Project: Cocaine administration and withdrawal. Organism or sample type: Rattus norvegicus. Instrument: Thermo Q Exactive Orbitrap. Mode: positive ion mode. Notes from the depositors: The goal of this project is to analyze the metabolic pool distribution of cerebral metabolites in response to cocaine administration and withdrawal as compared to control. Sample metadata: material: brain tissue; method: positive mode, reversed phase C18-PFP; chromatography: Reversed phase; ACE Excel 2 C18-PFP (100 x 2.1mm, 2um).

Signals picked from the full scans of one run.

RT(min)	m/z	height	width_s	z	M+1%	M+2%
4.95	804.8	3.1e4	3	-	-	-
4.95	837.8	2.9e4	4	-	-	-
4.95	803.2	2.8e4	3	-	-	-
4.95	931.4	2.8e4	3	-	-	-
4.96	179.2	9.4e4	2	-	-	-
4.96	505.6	4.7e4	4	-	-	-
4.96	919.0	3.5e4	3	-	-	-
4.96	910.8	2.9e4	2	1	17	-
4.97	473.4	7.6e4	2	1	49	-
4.97	940.1	5.2e4	3	-	-	-
4.97	451.2	4.1e4	2	-	-	-
4.97	198.1	6.3e4	5	-	-	-
4.97	274.3	5.2e4	3	-	-	-
4.97	467.4	4.7e4	1	-	-	-
4.97	350.3	3.4e4	4	-	-	-
4.97	503.5	3.2e4	2	-	-	-
4.97	970.6	2.9e4	5	-	-	-
4.98	943.3	3.9e4	3	-	-	-
4.99	971.8	3.2e4	2	-	-	-
4.99	94.5	2.8e4	5	-	-	-
5.00	994.4	6.1e4	2	-	-	-
5.00	170.2	3.1e4	3	-	-	-
5.00	232.1	4.2e4	3	-	-	-
5.00	881.6	4.1e4	3	-	-	-
5.00	215.1	4.0e4	4	-	-	-
5.00	264.0	3.4e4	3	-	-	-
5.00	269.3	3.3e4	2	-	-	-
5.01	95.5	1.1e5	8	-	-	-
5.01	326.5	7.0e4	2	-	-	-
5.01	340.5	4.6e4	2	-	-	-
5.01	299.3	3.9e4	5	-	-	-
5.02	300.3	5.5e4	4	-	-	-
5.02	197.7	5.3e4	3	-	-	-
5.02	298.3	3.6e4	3	-	-	-
5.03	195.1	9.1e4	6	-	-	-
5.03	484.0	3.4e4	2	-	-	-
5.03	398.4	5.2e4	2	1	32	-
5.03	366.4	4.2e4	2	-	-	-
5.03	248.2	4.1e4	2	-	-	-
5.03	271.2	4.1e4	3	-	-	-
5.03	446.8	3.8e4	3	-	-	-
5.04	330.1	1.1e5	2	-	-	-
5.04	234.0	9.6e4	3	-	-	-
5.04	335.3	6.0e4	3	-	-	-
5.04	302.3	5.5e4	2	-	-	-
5.04	239.2	4.4e4	5	-	-	-
5.04	528.4	4.3e4	3	-	-	-
5.04	231.1	3.4e4	6	-	-	-
5.04	447.5	2.9e4	6	-	-	-
5.04	533.2	2.8e4	4	-	-	-
5.05	217.1	1.2e5	3	1	22	-
5.05	853.8	3.1e4	3	-	-	-
5.05	533.7	3.0e4	3	1	42	-
5.05	390.2	2.9e4	4	-	-	-
5.05	144.5	6.0e4	3	-	-	-
5.05	389.2	5.5e4	2	-	-	-
5.05	391.2	4.8e4	3	-	-	-
5.05	563.4	3.2e4	3	1	57	-
5.05	393.3	2.9e4	4	-	-	-
5.06	334.1	5.4e4	2	-	-	-
5.06	342.4	4.6e4	2	-	-	-
5.06	163.1	3.5e4	19	-	-	-
5.06	378.1	3.2e4	3	-	-	-
5.06	373.3	3.0e4	3	-	-	-
5.07	284.1	7.1e4	3	-	-	-
5.07	267.2	5.2e4	3	-	-	-
5.07	488.4	4.0e4	3	-	-	-
5.07	268.5	3.4e4	12	-	-	-
5.08	368.4	9.8e4	2	1	33	18
5.08	195.9	9.3e4	19	-	-	-
5.08	326.2	6.2e4	3	-	-	-
5.08	525.3	5.6e4	3	1	45	-
5.08	394.3	3.2e4	4	-	-	-
5.08	329.4	3.0e4	7	-	-	-
5.08	262.1	8.8e4	3	-	-	-
5.08	454.1	5.6e4	2	-	-	-
5.08	519.4	5.5e4	4	-	-	-
5.08	182.1	4.3e4	28	-	-	-
5.08	523.3	3.7e4	3	-	-	-
5.09	196.8	1.1e5	24	-	-	-
5.09	570.1	8.8e4	2	1	26	-
5.09	545.5	8.2e4	2	1	39	-
5.10	164.3	4.9e4	12	-	-	-
5.10	202.0	4.5e4	26	-	-	-
5.10	296.1	3.8e4	5	-	-	-
5.10	328.3	3.6e4	4	-	-	-
5.10	414.4	3.5e4	2	-	-	-
5.11	180.3	8.1e4	19	-	-	-
5.11	166.1	4.4e4	26	-	-	-
5.11	223.2	3.7e4	9	-	-	-
5.11	318.1	3.1e4	8	-	-	-
5.11	511.8	3.0e4	3	-	-	-
5.11	417.3	2.9e4	3	-	-	-
5.11	277.2	7.8e4	3	-	-	-
5.11	251.2	6.6e4	3	1	26	-
5.11	228.4	6.3e4	3	-	-	-
5.11	276.1	4.3e4	4	-	-	-
5.11	133.2	2.8e4	25	-	-	-
5.11	591.5	2.8e4	3	-	-	-
5.12	245.3	1.2e5	3	-	-	-
5.12	244.1	7.2e4	3	-	-	-
5.12	187.0	5.4e4	18	-	-	-
5.12	265.2	5.2e4	7	-	-	-
5.12	243.1	4.3e4	8	-	-	-
5.12	621.5	4.2e4	2	1	45	-
5.12	904.1	4.0e4	5	-	-	-
5.12	216.1	3.7e4	8	-	-	-
5.12	616.3	3.2e4	2	-	-	-
5.12	556.0	2.8e4	7	1	47	-
5.13	260.1	1.0e5	2	1	31	-
5.13	259.4	6.2e4	3	-	-	-
5.13	236.2	5.0e4	5	-	-	-
5.13	344.0	4.1e4	4	-	-	-
5.13	336.3	3.1e4	5	-	-	-
5.13	242.3	2.8e4	5	-	-	-
5.13	395.3	2.8e4	8	-	-	-
5.13	354.2	1.3e5	2	1	35	-
5.13	359.3	1.1e5	2	-	-	-
5.13	428.5	9.3e4	2	-	-	-
5.13	646.1	5.6e4	2	-	-	-
5.13	377.9	5.5e4	2	-	-	-
5.13	225.2	5.3e4	3	-	-	-
5.13	327.2	4.2e4	6	-	-	-
5.13	603.6	2.7e4	4	-	-	-
5.14	383.0	1.0e5	2	1	40	-
5.14	669.3	7.5e4	2	-	-	-
5.14	345.3	7.0e4	2	-	-	-
5.14	670.3	6.0e4	2	-	-	-
5.14	668.5	5.9e4	1	-	-	-
5.14	322.4	4.7e4	3	-	-	-
5.14	456.0	4.7e4	4	-	-	-
5.14	488.6	3.4e4	2	-	-	-
5.14	455.3	3.3e4	3	-	-	-
5.14	382.1	3.3e4	3	-	-	-
5.14	413.3	3.1e4	13	-	-	-
5.14	457.2	3.0e4	2	-	-	-
5.15	382.6	1.1e5	3	-	-	-
5.15	377.3	5.1e4	3	-	-	-
5.15	320.1	3.1e4	6	-	-	-
5.15	575.4	2.9e4	3	1	50	-
5.16	343.2	4.4e4	4	-	-	-
5.16	466.3	3.9e4	2	-	-	-
5.16	191.2	3.7e4	8	-	-	-
5.16	574.2	3.6e4	3	-	-	-
5.16	468.5	3.4e4	2	-	-	-
5.16	183.2	3.1e4	30	-	-	-
5.16	200.9	1.1e5	12	-	-	-
5.16	297.2	4.4e4	7	-	-	-
5.16	294.0	3.5e4	2	-	-	-
5.16	171.2	3.2e4	23	-	-	-
5.17	612.3	1.2e5	2	1	53	24
5.17	642.1	9.2e4	2	1	31	22
5.17	235.2	8.0e4	2	-	-	-
5.17	387.4	3.2e4	3	-	-	-
5.17	617.3	3.0e4	3	-	-	-
5.17	647.6	3.0e4	2	-	-	-
5.17	626.1	2.8e4	6	-	-	-
5.17	439.9	2.8e4	5	-	-	-
5.17	342.0	5.7e4	2	-	-	-
5.17	440.6	4.9e4	2	-	-	-
5.17	611.6	4.3e4	3	-	-	-
5.17	679.5	3.7e4	2	-	-	-
5.17	431.4	3.4e4	3	-	-	-
5.17	391.1	3.3e4	3	-	-	-
5.17	534.7	2.9e4	3	-	-	-
5.17	425.3	2.8e4	2	-	-	-
5.18	533.8	4.2e4	3	-	-	-
5.18	220.1	3.1e4	25	-	-	-
5.18	536.2	2.7e4	6	-	-	-
5.18	458.5	2.7e4	2	-	-	-
5.19	456.5	8.0e4	3	-	-	-
5.19	167.1	7.0e4	15	-	-	-
5.19	298.1	6.2e4	3	-	-	-
5.19	281.2	4.8e4	3	-	-	-
5.19	457.5	4.5e4	2	-	-	-
5.19	604.3	2.8e4	3	-	-	-
5.20	258.1	3.8e4	2	-	-	-
5.20	213.1	3.4e4	18	-	-	-
5.20	256.2	3.3e4	16	-	-	-
5.20	219.2	2.8e4	7	-	-	-
5.20	365.3	2.7e4	4	-	-	-
5.20	95.4	5.2e4	6	-	-	-
5.20	319.3	4.7e4	2	-	-	-
5.20	590.0	4.6e4	2	-	-	-
5.20	285.2	3.3e4	5	-	-	-
5.21	314.1	7.4e4	4	-	-	-
5.21	284.1	7.0e4	3	-	-	-
5.22	200.2	7.6e4	11	-	-	-
5.22	262.1	6.7e4	3	-	-	-
5.22	472.3	3.4e4	10	-	-	-
5.22	268.2	6.0e4	2	-	-	-
5.22	205.2	5.7e4	33	-	-	-
5.22	446.4	4.7e4	2	-	-	-
5.22	389.1	4.1e4	2	-	-	-
5.23	289.1	1.2e5	2	-	-	-
5.23	461.3	8.9e4	3	1	47	-
5.23	463.3	8.8e4	2	-	-	-
5.23	420.0	6.4e4	3	-	-	-
5.23	445.4	5.3e4	2	-	-	-
5.23	492.0	5.2e4	3	-	-	-
